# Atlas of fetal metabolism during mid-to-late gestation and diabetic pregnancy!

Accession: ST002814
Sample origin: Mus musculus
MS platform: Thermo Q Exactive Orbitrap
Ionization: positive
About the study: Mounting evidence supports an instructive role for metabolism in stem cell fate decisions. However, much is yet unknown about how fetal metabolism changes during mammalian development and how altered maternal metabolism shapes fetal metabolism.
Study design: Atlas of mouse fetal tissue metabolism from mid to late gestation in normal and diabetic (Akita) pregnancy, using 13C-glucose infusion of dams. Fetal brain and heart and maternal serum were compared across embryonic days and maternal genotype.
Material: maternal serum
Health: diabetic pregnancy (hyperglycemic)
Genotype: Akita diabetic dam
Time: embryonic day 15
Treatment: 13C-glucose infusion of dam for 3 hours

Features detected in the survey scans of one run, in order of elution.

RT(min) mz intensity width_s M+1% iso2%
11.22 218.1491 3.5e3 28 - -
11.22 367.9895 3.4e3 32 - -
11.22 435.0372 3.3e3 25 - -
11.22 164.1357 3.0e3 32 - -
11.28 375.1358 1.2e4 22 - -
11.28 427.0854 6.5e3 21 - -
11.28 449.0675 4.6e3 18 - -
11.28 280.9608 3.1e3 32 - -
11.34 183.1099 8.9e4 32 7 -
11.34 372.2146 1.8e4 32 - -
11.34 281.0861 1.5e4 32 - -
11.34 162.1251 1.3e4 36 - -
11.34 404.1733 1.1e4 60 - -
11.34 205.1177 8.1e3 46 - -
11.34 714.8060 5.2e3 32 - -
11.34 271.2258 3.0e3 18 - -
11.40 189.1341 6.2e4 39 8 -
11.40 161.1350 1.1e4 29 - -
11.40 303.0679 7.9e3 29 - -
11.40 410.0293 7.5e3 46 - -
11.40 545.9778 6.8e3 28 - -
11.40 199.0837 5.9e3 22 - -
11.40 116.1070 5.1e3 49 - -
11.46 205.0918 2.9e4 36 - -
11.46 250.0371 1.8e4 29 - -
11.46 161.1493 1.5e4 32 - -
11.46 300.8905 6.0e3 32 - -
11.46 492.9863 5.4e3 46 - -
11.46 245.0842 5.2e3 25 - -
11.46 212.1159 4.8e3 14 - -
11.46 183.9740 4.6e3 32 - -
11.46 332.9109 3.6e3 36 - -
11.46 181.0895 3.5e3 36 - -
11.46 218.9355 3.4e3 22 - -
11.46 187.0960 3.4e3 32 - -
11.46 415.2094 2.9e3 22 - -
11.46 236.1120 2.8e3 25 - -
11.52 161.1816 1.6e4 29 - -
11.52 297.9599 9.0e3 39 - -
11.52 240.9241 8.1e3 36 - -
11.52 166.9745 6.4e3 32 - -
11.52 272.0190 5.3e3 18 - -
11.52 140.9587 4.3e3 25 - -
11.52 180.1013 3.8e3 43 - -
11.52 278.2103 3.3e3 25 - -
11.52 172.1689 2.9e3 36 - -
11.58 164.9296 4.1e4 36 - -
11.58 220.9246 2.7e4 36 - -
11.58 171.1719 6.5e3 25 - -
11.58 202.0679 5.5e3 33 - -
11.58 167.1063 5.0e3 57 - -
11.58 236.8983 4.3e3 25 - -
11.58 298.9014 3.5e3 14 - -
11.64 142.9477 1.0e5 43 - -
11.64 144.9270 2.7e4 39 - -
11.64 168.9455 1.9e4 33 - -
11.64 256.0580 1.7e4 39 - -
11.64 158.9216 1.4e4 46 - -
11.64 353.0251 9.7e3 63 - -
11.64 313.9820 9.5e3 43 - -
11.64 180.9033 9.4e3 39 - -
11.64 413.1172 9.3e3 25 - -
11.64 262.9059 8.4e3 36 - -
11.64 354.0347 8.4e3 43 - -
11.64 212.0324 7.4e3 39 - -
11.64 380.8926 7.0e3 29 - -
11.64 402.8739 7.0e3 25 - -
11.64 242.9063 6.9e3 32 - -
11.64 198.0003 6.8e3 46 - -
11.64 184.9194 6.2e3 25 - -
11.64 186.9114 5.8e3 25 - -
11.64 418.0724 4.8e3 14 - -
11.64 320.9260 4.4e3 22 - -
11.64 181.1218 3.4e3 25 - -
11.64 203.0521 3.4e3 18 - -
11.70 128.9533 5.3e4 39 - -
11.70 322.9086 1.3e4 29 - -
11.70 400.8859 1.3e4 25 - -
11.70 396.9144 1.1e4 36 - -
11.70 391.9590 1.1e4 36 - -
11.70 318.9374 8.3e3 29 - -
11.70 375.9365 7.4e3 33 - -
11.70 244.9318 6.4e3 29 - -
11.70 216.1701 6.2e3 15 - -
11.70 238.0913 6.0e3 18 - -
11.70 302.9158 5.6e3 33 - -
11.70 359.0417 5.1e3 39 - -
11.70 78.9561 4.9e3 39 - -
11.70 246.9212 4.5e3 18 - -
11.70 434.0364 4.4e3 22 - -
11.70 312.0234 4.4e3 14 - -
11.70 351.9358 4.3e3 29 - -
11.70 251.9773 4.1e3 22 - -
11.70 280.9341 3.9e3 29 - -
11.70 219.9824 3.5e3 25 - -
11.76 261.1200 1.3e4 83 - -
11.76 177.0543 4.0e3 46 - -
11.82 137.0706 2.4e5 45 7 -
11.82 177.1016 2.7e4 63 - -
11.82 209.0681 8.2e3 32 - -
